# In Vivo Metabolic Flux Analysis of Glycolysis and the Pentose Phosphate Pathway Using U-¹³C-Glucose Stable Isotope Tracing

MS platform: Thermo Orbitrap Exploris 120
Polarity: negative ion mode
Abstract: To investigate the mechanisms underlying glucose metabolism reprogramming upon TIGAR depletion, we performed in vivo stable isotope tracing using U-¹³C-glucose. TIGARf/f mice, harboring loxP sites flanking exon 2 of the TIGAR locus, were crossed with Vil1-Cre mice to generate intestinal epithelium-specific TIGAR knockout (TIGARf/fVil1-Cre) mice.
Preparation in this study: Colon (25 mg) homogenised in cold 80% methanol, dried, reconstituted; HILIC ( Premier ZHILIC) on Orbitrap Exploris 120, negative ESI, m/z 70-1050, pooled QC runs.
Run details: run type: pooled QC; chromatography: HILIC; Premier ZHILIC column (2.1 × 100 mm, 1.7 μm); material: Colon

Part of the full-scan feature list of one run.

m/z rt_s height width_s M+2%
891.997 252 2.7e5 4 -
449.033 252 2.4e5 4 -
591.023 252 1.8e5 3 -
709.018 252 1.6e5 3 -
568.009 252 3.2e5 6 -
1015.030 252 2.3e5 4 -
427.018 252 2.2e5 3 -
581.042 252 1.7e5 4 -
530.038 252 1.5e5 3 -
562.987 253 3.1e5 8 -
726.994 253 2.8e5 4 -
728.991 253 2.0e5 3 -
808.999 253 2.0e5 4 -
741.004 253 1.8e5 3 -
626.042 253 1.2e5 3 -
481.960 254 8.5e4 3 -
997.963 254 1.0e5 5 -
790.067 254 8.3e4 2 -
1000.986 254 2.8e5 6 -
823.073 254 2.6e5 3 -
495.062 254 2.4e5 4 -
911.008 254 2.1e5 3 -
905.076 254 1.7e5 3 -
496.033 254 1.4e5 2 -
750.020 254 1.3e5 2 -
872.070 254 1.2e5 2 -
987.078 254 1.2e5 3 -
668.019 254 1.1e5 3 -
776.992 254 9.6e4 2 -
583.022 254 9.5e4 2 -
964.961 254 8.7e4 3 -
1028.026 254 8.0e4 2 -
558.020 254 6.9e4 2 -
528.999 254 5.9e4 3 -
860.995 254 5.0e4 5 -
577.064 255 2.6e5 4 -
829.008 255 2.6e5 2 -
623.992 255 2.4e5 2 -
747.004 255 2.2e5 2 -
534.000 255 2.0e5 3 -
530.980 255 2.0e5 3 -
967.977 255 1.9e5 3 -
664.999 255 1.6e5 2 -
413.058 255 1.4e5 3 -
578.981 255 1.3e5 2 -
864.027 255 1.2e5 2 -
803.970 255 1.0e5 3 -
694.988 255 1.0e5 2 -
586.015 255 9.0e4 2 -
501.018 255 8.7e4 2 -
711.060 255 8.0e4 3 -
796.005 255 7.0e4 3 -
616.002 255 3.4e5 3 -
885.977 255 1.3e5 3 -
721.968 255 1.1e5 3 -
1016.962 255 9.5e4 5 -
451.999 255 9.3e4 4 -
541.989 255 7.1e4 4 -
650.237 255 4.0e4 2 -
450.129 256 1.0e5 5 -
963.960 256 5.0e4 2 -
901.949 256 4.9e4 2 -
540.077 256 3.7e4 2 -
641.090 256 1.2e5 16 -
417.037 256 9.0e4 3 -
439.090 256 9.0e4 3 -
963.008 256 6.4e4 3 -
569.005 256 6.0e4 3 -
512.198 256 5.7e4 3 -
840.971 256 4.3e4 3 -
898.932 256 3.2e4 2 -
724.985 256 3.1e4 4 -
836.976 257 2.8e5 8 -
918.981 257 2.7e5 7 21
915.961 257 1.2e5 8 -
471.172 257 1.1e5 2 -
926.967 257 1.0e5 3 -
852.952 257 8.9e4 5 -
881.007 257 7.9e4 5 -
931.935 257 7.5e4 5 -
668.952 257 7.5e4 9 -
664.983 257 7.2e4 5 -
708.045 257 7.1e4 2 -
696.989 257 6.7e4 4 -
844.965 257 6.4e4 4 -
544.039 257 5.2e4 2 -
582.979 257 4.4e4 6 -
553.175 257 3.9e4 2 -
623.573 257 3.8e4 5 -
800.010 257 3.8e4 4 -
614.985 257 3.3e4 5 -
633.125 257 3.2e4 2 -
868.926 257 3.2e4 5 -
425.257 257 3.0e4 5 -
754.973 257 3.2e5 5 12
672.970 257 2.7e5 6 12
423.112 257 2.1e5 3 -
717.005 257 1.1e5 9 -
934.954 257 1.1e5 4 -
751.953 257 1.1e5 6 -
914.962 257 7.8e4 4 -
750.954 257 7.7e4 8 -
430.231 257 7.1e4 3 -
1024.946 257 6.6e4 4 -
942.942 257 6.1e4 4 -
996.965 257 5.4e4 5 -
469.120 257 5.0e4 3 -
447.138 257 4.7e4 3 -
838.981 257 4.6e4 5 -
743.967 257 4.2e4 8 -
409.135 257 3.9e4 3 -
636.006 257 3.4e4 5 -
551.122 257 3.2e4 3 -
854.950 257 3.2e4 3 -
474.170 258 1.6e5 2 -
590.967 258 1.4e5 7 8
392.167 258 1.3e5 2 -
833.957 258 1.2e5 8 -
770.948 258 9.7e4 7 -
832.957 258 7.8e4 6 -
814.981 258 7.2e4 8 -
435.359 258 6.8e4 5 -
669.951 258 6.6e4 9 -
778.992 258 6.4e4 4 -
896.982 258 6.2e4 5 -
460.167 258 5.9e4 2 -
1013.941 258 5.3e4 5 -
794.966 258 5.1e4 5 -
930.936 258 5.0e4 6 -
495.380 258 4.9e4 3 -
661.964 258 3.9e4 9 -
1040.917 258 3.3e4 3 -
950.928 258 3.2e4 5 -
467.141 258 3.0e5 2 -
688.945 258 8.0e4 8 -
849.931 258 7.3e4 8 -
418.183 258 6.5e4 3 -
407.328 258 5.0e4 4 -
473.283 258 4.9e4 4 -
712.962 258 4.5e4 6 -
606.263 258 3.6e4 3 -
978.986 258 3.5e4 4 -
732.979 259 7.1e4 9 -
957.409 259 5.4e4 2 -
650.977 259 4.6e4 10 -
860.937 259 3.4e4 4 -
830.956 259 3.2e4 9 -
405.268 259 3.2e4 21 -
396.218 259 2.5e5 14 5
767.927 259 6.5e4 9 -
848.931 259 4.9e4 8 -
766.929 259 4.3e4 9 -
542.291 259 4.2e4 10 -
606.942 259 4.1e4 10 -
508.964 260 4.6e4 9 -
552.998 260 4.5e4 9 -
684.926 260 3.8e4 9 -
685.925 260 3.2e4 9 -
526.062 261 4.2e4 3 -
608.065 261 3.8e4 3 -
444.059 261 4.8e4 3 -
864.411 262 4.1e4 5 -
431.587 263 3.6e4 8 -
865.905 263 3.0e4 8 -
426.961 264 3.6e4 10 -
748.953 264 3.2e4 9 -
497.957 265 7.0e4 13 -
496.958 265 3.7e4 11 -
750.094 266 3.5e4 3 -
462.046 267 3.8e4 2 -
496.993 267 3.6e4 3 -
402.037 267 3.2e4 2 -
422.178 268 8.2e4 3 -
455.097 268 1.3e5 5 -
470.981 268 4.1e4 2 -
430.579 269 6.1e4 5 -
768.134 269 4.9e4 2 -
410.995 269 1.3e5 3 -
406.976 269 1.3e5 2 -
889.304 269 1.2e5 2 -
609.009 269 8.0e4 3 -
752.161 269 7.4e4 2 -
966.147 269 6.5e4 3 -
764.116 269 5.6e4 2 -
905.277 269 5.2e4 2 -
691.290 269 4.5e4 3 -
579.047 269 4.2e4 3 -
492.999 269 3.9e4 2 -
883.295 269 3.4e4 2 -
902.257 269 3.0e4 2 -
746.152 270 3.0e5 2 15
944.165 270 2.8e5 2 19
407.974 270 2.7e5 2 -
620.310 270 2.0e5 7 -
765.114 270 1.7e5 3 -
510.182 270 1.4e5 3 -
532.166 270 1.4e5 3 -
867.321 270 1.3e5 2 -
593.035 270 1.3e5 3 -
800.196 270 1.2e5 2 -
963.126 270 1.1e5 2 16
604.990 270 1.1e5 2 -
708.185 270 1.0e5 2 18
567.100 270 9.4e4 3 -
950.176 270 8.9e4 3 -
998.209 270 8.6e4 2 -
910.184 270 8.4e4 2 55
804.001 270 8.3e4 2 -
429.956 270 7.7e4 3 -
1014.183 270 6.6e4 2 -
960.141 270 6.3e4 2 53
816.170 270 6.2e4 2 -
932.165 270 5.7e4 2 -
933.165 270 5.7e4 3 29
724.169 270 5.2e4 2 -
979.102 270 5.0e4 2 -
619.076 270 4.9e4 2 -
580.201 270 4.9e4 2 -
781.087 270 4.7e4 2 -
1037.095 270 4.7e4 2 -
922.177 270 4.3e4 2 -
743.133 270 4.3e4 2 -
985.110 270 4.0e4 2 -
409.015 270 4.0e4 2 -
428.958 270 4.0e4 3 -
607.029 270 3.8e4 2 -
643.944 270 3.8e4 2 -
734.153 270 3.8e4 3 -
778.211 270 3.7e4 2 -
845.340 270 3.5e4 2 -
626.972 270 3.4e4 2 -
553.045 270 3.4e4 2 -
762.127 270 3.2e4 3 -
602.183 270 3.2e4 2 -
1033.145 270 3.1e4 2 -
791.049 270 3.6e5 3 -
774.039 270 3.0e5 2 17
641.068 270 2.9e5 2 -
773.040 270 2.1e5 3 -
549.058 270 2.0e5 2 -
839.083 270 1.9e5 2 -
801.013 270 1.8e5 3 24
855.057 270 1.7e5 2 -
657.045 270 1.7e5 2 -
822.996 270 1.5e5 3 26
790.012 270 1.4e5 2 -
1005.036 270 1.4e5 3 25
972.049 270 1.3e5 3 32
554.043 270 1.2e5 2 -
789.014 270 1.2e5 2 -
627.970 270 1.1e5 3 -
603.000 270 1.1e5 3 -
621.962 270 1.0e5 3 -
983.046 270 1.0e5 3 33
988.024 270 9.3e4 3 -
989.068 270 8.9e4 2 -
825.984 270 8.3e4 2 -
971.050 270 8.1e4 2 -
841.957 270 8.1e4 2 -
717.106 270 7.8e4 2 -
459.031 270 7.8e4 2 -
591.001 270 7.7e4 2 -
819.974 270 7.2e4 2 -
967.074 270 7.0e4 3 -
987.025 270 7.0e4 2 -
712.171 270 6.9e4 2 58
906.197 270 6.8e4 2 30
676.006 270 6.7e4 2 -
1021.007 270 6.3e4 3 -
751.056 270 5.7e4 2 -
999.022 270 5.3e4 2 -
861.070 270 5.0e4 2 -
733.083 270 4.9e4 2 -
570.045 270 4.8e4 3 -
844.058 270 4.8e4 2 -
1024.001 270 4.8e4 2 -
1039.970 270 4.6e4 2 -
871.032 270 4.6e4 2 -
752.045 270 4.4e4 2 -
877.040 270 4.4e4 2 -
753.050 270 4.1e4 2 -
573.037 270 4.0e4 3 -
874.017 270 3.9e4 2 -
937.099 270 3.9e4 2 48
808.976 270 3.8e4 2 -
445.930 270 3.8e4 3 -
843.058 270 3.7e4 2 -
807.977 270 3.2e4 2 -
921.104 270 3.2e4 2 -
576.026 271 2.7e5 3 14
575.027 271 2.5e5 2 -
739.103 271 2.2e5 3 -
519.095 271 2.0e5 2 18
755.076 271 1.7e5 3 19
523.082 271 1.2e5 3 -
721.096 271 1.2e5 2 54
524.081 271 1.1e5 3 -
941.091 271 7.6e4 2 64
592.000 271 6.2e4 3 -
525.079 271 6.2e4 3 -
919.108 271 5.4e4 2 -
621.312 271 5.1e4 6 -
778.015 271 5.0e4 2 -
957.063 271 4.8e4 2 -
994.038 271 4.8e4 2 44
413.094 271 4.6e4 3 -
779.013 271 4.5e4 3 -
898.226 271 4.3e4 3 -
796.023 271 4.1e4 3 -
611.108 271 4.0e4 2 -
1010.008 271 3.9e4 2 -
953.079 271 3.7e4 2 -
727.067 271 3.7e4 3 -
795.025 271 3.3e4 3 -
735.152 271 3.2e4 3 -
977.031 271 3.0e4 2 -
541.090 271 2.2e5 3 -
709.139 271 1.7e5 2 -
489.132 271 1.6e5 3 17
744.077 271 1.4e5 2 14
725.114 271 1.3e5 2 -
743.079 271 1.1e5 3 -
557.065 271 1.0e5 3 -
777.060 271 8.6e4 3 -
761.087 271 7.9e4 3 -
563.072 271 7.7e4 4 -
760.051 271 7.3e4 2 -
700.215 271 6.9e4 3 -
741.085 271 6.0e4 2 -
687.146 271 5.9e4 2 -
975.073 271 5.2e4 3 -
759.054 271 4.5e4 2 -
907.148 271 4.1e4 2 -
868.265 271 4.1e4 2 -
399.993 271 3.9e4 4 -
927.103 271 3.3e4 3 -
811.995 271 3.0e4 3 -
546.063 272 1.9e5 2 -
695.151 272 1.6e5 2 -
679.175 272 1.6e5 2 33
714.114 272 1.4e5 2 -
533.109 272 1.2e5 3 -
657.183 272 1.1e5 2 -
863.202 272 1.0e5 2 -
691.133 272 1.0e5 2 -
713.116 272 1.0e5 2 -
847.227 272 9.3e4 2 -
692.133 272 8.6e4 2 -
730.089 272 8.0e4 2 -
882.166 272 7.5e4 2 -
545.065 272 7.4e4 3 -
549.083 272 6.8e4 3 -
511.113 272 6.6e4 3 -
912.129 272 6.4e4 2 32
928.101 272 6.2e4 2 -
877.191 272 6.2e4 2 -
693.129 272 6.1e4 2 -
898.140 272 5.8e4 3 -
711.125 272 5.7e4 2 -
701.161 272 5.7e4 3 -
731.125 272 5.6e4 2 -
747.099 272 5.1e4 2 -
879.175 272 5.0e4 1 -
667.220 272 4.8e4 13 -
562.037 272 4.3e4 2 -
729.092 272 4.3e4 2 -
860.172 272 4.2e4 2 -
512.114 272 4.0e4 2 -
673.159 272 3.9e4 2 -
854.276 272 3.6e4 2 -
884.239 272 3.4e4 2 -
670.251 272 3.3e4 2 -
527.089 272 3.3e4 2 -
459.169 272 2.7e5 3 14
493.120 272 2.4e5 3 -
649.215 272 1.9e5 2 -
662.170 272 1.9e5 3 19
665.190 272 1.5e5 2 -
627.220 272 1.5e5 2 22
661.171 272 1.5e5 3 -
830.221 272 1.3e5 2 -
833.240 272 1.2e5 2 -
516.100 272 1.1e5 3 -
817.266 272 1.0e5 2 -
497.139 272 9.0e4 3 -
829.224 272 8.7e4 2 -
846.195 272 7.8e4 2 -
795.271 272 7.6e4 2 -
998.272 272 7.5e4 2 -
709.223 272 6.5e4 3 27
643.196 272 6.1e4 2 -
684.152 272 5.6e4 3 -
717.136 272 5.4e4 2 -
849.215 272 5.4e4 2 -
811.247 272 5.2e4 2 -
997.274 272 5.2e4 2 -
1014.245 272 5.1e4 2 -
678.144 272 4.1e4 2 -
677.146 272 4.0e4 2 -
808.340 272 3.9e4 2 -
